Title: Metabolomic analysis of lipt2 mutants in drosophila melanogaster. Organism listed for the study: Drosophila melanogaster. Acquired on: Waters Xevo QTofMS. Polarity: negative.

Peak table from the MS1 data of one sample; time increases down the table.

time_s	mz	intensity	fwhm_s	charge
26	118.051	1.1e2	5	-
26	113.025	1.0e2	5	-
26	119.036	8.4e1	7	-
26	131.044	8.4e1	5	1
26	164.039	8.2e1	6	-
26	161.046	7.9e1	6	-
26	214.050	7.3e1	6	-
26	284.096	5.5e1	6	-
26	446.155	4.8e1	4	-
26	127.053	3.7e1	6	-
26	151.061	2.6e1	3	-
27	376.103	8.5e2	6	1
27	466.126	6.6e2	4	1
27	718.223	3.0e2	4	-
27	487.182	1.6e2	4	-
27	808.245	7.9e1	3	-
27	344.101	4.3e1	4	-
27	720.231	3.3e1	6	-
27	225.063	3.2e1	8	-
27	149.046	2.4e1	4	-
27	74.025	1.9e1	6	-
28	401.133	4.9e2	6	1
28	456.174	1.5e2	4	1
28	430.159	9.6e1	4	1
28	294.120	9.5e1	4	-
28	387.115	8.3e1	6	-
28	114.056	6.1e2	6	1
28	341.114	9.3e1	4	-
28	328.131	1.9e1	4	-
29	559.172	5.4e1	4	-
29	297.127	5.0e1	6	-
29	320.078	4.7e1	5	-
30	665.208	6.1e1	6	-
30	99.008	2.8e1	5	-
30	700.192	1.6e1	7	-
31	242.081	2.0e2	8	-
31	168.043	1.6e2	8	-
31	482.131	8.7e1	6	-
31	323.086	5.3e1	4	-
31	173.004	3.2e1	8	-
31	140.012	3.6e2	8	-
31	116.072	8.3e1	3	-
31	323.080	5.2e1	6	1
33	78.959	8.5e1	8	-
37	148.044	6.2e1	4	-
38	202.990	2.1e1	4	-
40	141.017	1.4e2	20	1
41	127.002	4.1e1	20	-
42	146.083	2.1e1	6	-
42	180.067	2.0e2	6	-
42	156.990	5.1e1	13	-
43	217.005	8.0e1	20	-
44	202.988	2.3e1	11	-
44	240.971	1.9e1	6	-
47	78.958	3.4e1	5	-
47	291.029	2.7e1	4	-
47	127.005	2.0e1	6	-
48	253.072	6.8e2	5	1
48	507.155	1.8e2	4	1
48	545.109	2.3e1	4	-
48	761.236	2.0e1	6	-
49	130.088	1.8e2	7	1
49	96.970	1.7e1	8	-
51	400.126	5.7e1	5	1
51	331.060	2.9e1	6	-
52	146.045	2.0e3	6	1
52	128.035	2.1e2	6	-
52	102.056	7.3e1	6	-
52	146.261	5.4e1	3	-
53	132.030	8.0e2	6	1
53	88.041	4.7e1	5	-
54	301.069	3.0e1	5	-
54	115.003	2.9e1	7	-
54	236.076	2.1e1	8	-
55	258.040	2.3e1	8	-
56	258.036	2.8e1	6	-
59	156.992	3.3e1	10	-
59	127.002	2.6e1	6	-
60	236.080	6.2e1	4	-
61	195.049	5.1e3	7	-
61	129.019	9.9e1	6	-
61	165.037	2.8e1	9	-
61	413.099	2.5e1	4	-
61	101.025	1.6e1	4	-
62	195.297	5.4e2	3	-
62	196.056	4.2e2	6	-
62	293.028	2.8e2	3	1
62	78.959	1.1e2	6	-
62	292.922	8.8e1	4	-
63	96.969	8.6e2	7	-
63	176.935	1.8e2	4	-
63	193.033	6.3e1	15	-
63	177.039	4.3e1	8	-
63	363.076	4.1e1	5	-
63	72.994	2.0e1	4	-
64	183.016	2.8e2	3	-
64	167.020	1.6e2	3	-
64	200.097	2.8e1	12	-
64	294.157	2.4e1	4	-
64	184.015	1.7e1	2	-
66	146.047	1.7e1	7	-
68	356.998	4.1e1	4	-
69	455.079	3.1e1	5	-
70	259.023	2.1e2	11	-
70	455.087	3.3e1	5	-
70	387.080	2.5e1	5	-
70	175.018	1.6e1	6	-
70	99.008	9.6e1	9	1
70	111.008	3.4e1	9	-
70	210.983	3.1e1	4	-
71	226.996	6.1e2	8	1
71	173.009	1.5e2	8	-
71	191.018	8.4e1	8	-
71	208.986	7.1e1	6	-
71	112.987	3.9e1	8	-
71	202.095	1.7e1	5	-
72	191.021	8.8e1	6	-
72	72.944	4.5e1	11	-
72	142.998	3.0e1	5	-
73	70.947	5.5e1	11	-
74	127.003	2.0e1	7	-
75	445.056	3.4e1	5	-
75	267.079	6.7e1	4	-
76	202.989	1.8e1	12	-
77	272.946	8.7e1	3	-
77	80.918	6.9e1	4	-
77	78.920	6.6e1	4	-
77	236.078	5.4e1	4	-
77	160.845	4.4e1	4	-
77	291.993	4.3e1	3	-
78	171.006	6.1e2	5	-
78	343.026	4.4e1	5	-
78	78.960	4.2e1	6	-
78	116.896	2.4e1	6	-
78	103.004	2.2e1	7	-
79	193.035	1.6e2	4	1
80	217.004	6.8e1	13	-
83	202.989	2.5e1	10	-
85	89.024	1.2e2	5	-
87	217.003	7.7e1	10	-
87	184.003	2.2e1	4	-
90	119.035	2.7e1	31	-
92	156.991	4.9e1	22	-
92	259.026	2.2e1	8	-
94	173.098	6.3e1	5	-
95	174.100	5.9e2	5	-
96	256.101	1.7e1	5	-
96	118.919	5.0e1	8	-
96	96.970	4.6e1	8	-
96	168.994	2.8e1	7	-
98	202.992	2.6e1	10	-
104	112.986	2.1e1	43	-
107	128.035	7.3e1	5	-
107	119.035	2.4e1	41	-
110	142.977	2.0e1	20	-
123	127.001	6.4e1	72	-
123	240.972	1.8e1	15	-
124	156.991	4.5e1	77	1
132	119.035	2.1e1	18	-
136	118.920	1.9e1	11	-
140	202.989	3.0e1	43	-
141	87.009	6.0e1	7	-
144	306.078	1.6e2	8	-
145	307.075	1.9e1	7	-
147	142.974	2.0e1	13	-
147	354.063	1.7e1	8	-
152	202.987	2.8e1	19	-
167	147.065	5.1e2	6	1
168	202.984	2.3e1	10	-
172	119.035	2.9e1	22	-
175	142.973	1.9e1	13	-
187	119.036	2.2e1	12	-
189	112.987	2.5e1	8	-
189	127.002	5.7e1	48	-
192	112.986	2.4e1	25	-
194	217.004	9.9e1	36	-
198	217.004	1.0e2	21	-
201	142.975	2.0e1	30	-
203	234.063	9.4e1	6	-
205	119.034	3.8e1	17	-
206	117.019	6.1e2	5	-
206	73.030	7.7e1	5	-
207	118.019	2.0e1	7	-
208	202.989	4.2e1	34	-
211	240.973	2.0e1	24	-
212	142.970	1.9e1	12	-
215	112.986	2.2e1	17	-
216	220.085	1.5e2	6	-
227	192.067	2.1e2	6	1
227	194.079	3.8e1	6	-
231	156.991	5.9e1	59	-
233	162.039	1.9e1	5	-
234	206.031	2.3e1	4	-
234	142.973	2.0e1	8	-
238	112.986	2.3e1	10	-
242	142.976	1.9e1	8	-
246	133.014	9.7e2	5	1
246	662.103	5.2e2	5	1
246	540.056	1.6e2	4	-
250	217.004	1.1e2	35	-
250	202.984	3.6e1	9	-
252	202.989	3.4e1	10	-
255	202.987	4.9e1	18	-
255	119.035	3.5e1	39	-
258	112.986	3.0e1	9	-
269	142.975	2.5e1	17	-
271	112.986	3.9e2	4	-
271	68.996	8.3e1	5	-
273	127.002	6.8e1	89	-
274	202.987	3.7e1	12	-
282	174.040	2.1e3	4	1
282	114.019	8.4e1	4	-
282	130.051	5.0e1	4	-
282	115.008	2.6e1	6	-
282	88.041	1.8e1	6	-
283	256.046	1.6e1	4	-
290	156.990	6.1e1	85	-
293	172.832	1.8e1	8	-
294	190.051	8.7e1	2	-
294	145.013	2.8e2	3	-
294	115.003	2.2e2	5	-
294	101.024	1.1e2	4	1
294	117.018	4.8e1	5	-
294	71.013	2.8e1	6	-
295	188.056	1.5e2	4	-
295	71.016	3.1e1	6	-
295	170.835	2.1e1	6	-
300	218.102	1.8e2	4	-
304	202.987	4.5e1	36	-
307	172.832	1.7e1	3	-
308	96.960	1.3e2	6	-
313	554.125	3.0e1	4	-
313	142.975	1.9e1	10	-
320	611.146	3.9e2	5	1
320	633.124	3.7e1	4	1
321	135.031	1.1e2	5	-
321	207.013	3.8e1	4	-
322	135.029	7.5e1	7	-
325	338.988	9.8e1	8	1
325	369.003	1.6e1	5	-
327	688.055	1.2e2	4	-
327	343.521	3.0e1	4	-
328	202.989	3.9e1	4	-
332	119.035	3.4e1	39	-
333	142.975	2.0e1	21	-
334	202.988	4.1e1	6	-
334	112.985	3.2e1	15	-
336	240.974	1.9e1	6	-
341	173.011	6.6e1	5	-
342	191.020	1.5e3	5	1
342	565.049	2.9e2	6	-
342	111.010	1.9e2	6	1
342	87.009	1.8e1	5	-
342	288.989	1.7e1	6	-
343	587.029	2.0e1	8	-
343	213.003	1.8e1	6	-
345	166.975	4.8e1	3	-
345	78.959	4.1e1	4	-
346	303.951	1.7e1	6	-
347	112.984	2.1e1	6	-
350	606.076	3.3e2	4	1
350	644.034	1.9e1	4	-
350	202.988	3.3e1	10	-
352	604.067	2.0e1	4	-
353	142.977	2.2e1	7	-
355	191.021	2.8e1	9	-
357	217.004	1.2e2	113	-
358	142.019	1.6e1	12	-
364	142.974	2.1e1	17	-
367	240.968	1.8e1	5	-
374	217.003	1.1e2	6	-
378	742.088	3.5e1	3	-
378	217.005	1.2e2	4	1
379	127.001	7.6e1	42	-
383	142.976	2.4e1	18	-
386	112.985	3.5e1	99	-
389	202.988	4.7e1	48	-
396	119.035	3.7e1	92	-
397	142.979	2.2e1	12	-
397	154.090	1.8e1	11	-
397	142.020	1.7e1	50	-
409	240.973	1.6e1	8	-
411	426.024	4.9e1	6	-
422	129.093	1.7e1	9	-
423	217.003	1.3e2	92	-
437	142.975	2.5e1	32	-
446	155.074	2.7e1	4	-
448	142.972	2.4e1	4	-
449	480.595	2.0e1	3	-
451	142.021	1.8e1	6	-
457	119.035	4.1e1	34	-
457	464.107	2.5e1	6	-
458	202.990	4.6e1	8	-
460	112.986	3.8e1	25	-
462	202.986	3.9e1	10	-
465	142.017	1.9e1	18	-
468	142.975	2.2e1	20	-
469	111.081	2.0e1	16	-
472	155.070	5.1e1	22	-
473	244.152	2.5e1	6	-
475	127.001	9.1e1	145	-
486	142.972	2.7e1	19	-
489	202.987	4.3e1	33	-
490	264.950	2.5e1	6	-
491	157.086	8.4e1	16	1
495	156.990	8.0e1	181	-
495	119.034	4.4e1	22	-
497	240.973	1.6e1	4	-
498	142.974	2.2e1	10	-
501	119.032	3.4e1	4	-
504	238.892	1.6e2	4	-
504	482.965	6.3e1	11	-
510	521.985	1.3e2	7	-
510	543.961	1.6e1	4	-
511	202.987	3.4e1	6	-
511	506.988	1.7e1	7	-
514	142.023	1.9e1	5	-
514	157.086	1.6e1	7	-
515	202.989	3.9e1	6	-
518	142.976	2.4e1	31	-
519	202.987	4.5e1	13	-
523	119.035	3.8e1	40	-
524	155.070	1.8e1	7	-
525	141.016	2.8e2	248	-
525	217.003	1.3e2	59	1
527	112.985	3.9e1	48	-
532	543.943	8.3e1	11	-
533	505.989	4.2e3	8	1
533	506.385	1.8e2	5	-
533	426.022	1.3e2	7	-
534	524.959	4.1e1	7	-
534	528.966	3.3e1	10	1
534	508.228	2.1e1	5	-
535	543.947	7.9e1	10	-
536	527.970	1.6e2	8	-
538	532.441	2.5e1	11	-
539	558.903	2.9e1	4	-
544	203.125	4.3e1	5	-
544	744.089	3.0e1	5	-
549	156.989	7.7e1	19	-
550	142.974	2.9e1	13	-
551	142.020	1.8e1	7	-
559	128.957	1.8e1	6	-
560	505.984	2.7e1	7	-
565	119.035	4.5e1	29	-
568	505.993	1.7e1	15	-
570	142.017	1.7e1	28	-
573	709.770	2.8e1	4	-
575	135.043	4.3e1	6	-
575	142.975	3.0e1	25	-
588	142.971	2.6e1	6	-
591	142.976	2.3e1	5	-
602	142.017	1.7e1	17	-
603	142.974	2.7e1	11	-
612	156.990	8.5e1	57	-
614	202.987	5.5e1	104	-
619	209.083	2.0e1	4	-
619	142.023	1.7e1	3	-
621	155.071	1.7e1	9	-
621	142.976	3.4e1	16	-
628	217.003	1.4e2	90	-
630	186.111	2.3e1	6	-
633	142.019	2.3e1	11	-
634	171.103	2.4e1	6	-
634	142.973	2.0e1	8	-
635	217.003	1.1e2	50	-
635	142.976	3.0e1	15	-
637	119.034	5.7e1	76	-
643	535.083	7.1e1	4	1
645	142.016	1.6e1	6	-
649	142.974	2.4e1	4	-
652	142.977	2.5e1	4	-
658	142.020	2.1e1	20	-
659	212.977	7.2e1	7	-
660	212.981	6.1e1	9	-
661	168.989	1.1e2	7	-
665	142.974	2.6e1	4	-
673	239.071	2.0e1	6	-
675	808.122	3.7e1	4	1
675	202.988	3.3e1	20	-
677	142.974	3.0e1	21	-
678	887.408	4.6e1	5	2
679	888.910	1.7e1	3	-
680	142.020	2.1e1	17	-
682	217.003	7.3e1	37	-
682	159.101	2.2e2	5	1
691	128.958	1.7e1	15	-
695	202.989	2.3e1	4	-
702	142.021	2.5e1	18	-
703	202.986	2.2e1	8	-
705	142.018	2.7e1	8	-
711	202.986	2.3e1	22	-
711	153.051	1.9e1	8	-
712	217.001	5.0e1	12	-
712	156.102	3.0e1	6	-
712	288.185	2.0e1	5	-
712	153.057	1.8e1	6	-
713	156.990	8.5e1	138	-
717	142.975	3.1e1	18	-
720	217.004	5.0e1	24	-
